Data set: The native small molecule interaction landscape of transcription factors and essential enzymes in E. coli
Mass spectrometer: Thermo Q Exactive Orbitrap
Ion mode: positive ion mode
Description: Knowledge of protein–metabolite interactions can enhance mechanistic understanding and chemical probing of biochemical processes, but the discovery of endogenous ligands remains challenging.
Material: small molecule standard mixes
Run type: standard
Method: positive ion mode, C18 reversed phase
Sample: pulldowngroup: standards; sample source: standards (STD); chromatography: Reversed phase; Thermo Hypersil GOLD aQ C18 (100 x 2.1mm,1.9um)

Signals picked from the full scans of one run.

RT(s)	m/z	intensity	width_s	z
447	351.305	1.4e5	29	-
447	362.926	9.6e4	33	-
447	360.336	6.8e4	50	-
447	519.138	6.7e4	4	-
447	383.370	6.2e4	58	-
447	549.523	5.9e4	11	-
447	245.078	5.0e4	31	-
447	501.376	4.8e4	19	-
447	453.355	4.5e4	15	-
447	201.073	4.3e4	35	-
447	341.323	4.1e4	16	-
448	447.346	2.6e5	10	1
448	579.547	2.0e5	14	1
448	469.329	1.2e5	7	-
448	301.292	1.1e5	74	-
448	603.507	9.0e4	11	-
448	357.354	7.5e4	74	-
448	259.245	7.1e4	46	-
448	398.353	6.3e4	72	-
448	284.331	5.6e4	64	-
448	307.189	5.3e4	117	-
448	167.143	3.8e4	23	-
449	393.371	3.7e4	10	-
450	192.972	3.6e4	11	-
451	425.362	5.6e4	15	-
451	251.164	4.2e4	55	-
452	400.350	2.0e5	67	-
452	642.630	1.0e5	40	-
452	696.269	7.7e4	6	-
452	431.373	7.0e4	58	-
452	327.307	7.0e4	45	-
452	309.240	4.2e4	64	-
453	753.428	8.9e4	16	-
453	424.378	8.6e4	5	-
453	368.388	6.7e4	6	-
453	601.528	6.5e4	29	-
454	155.107	4.3e4	81	-
455	350.946	3.7e4	9	-
456	607.564	4.0e4	6	-
456	245.099	3.8e4	6	-
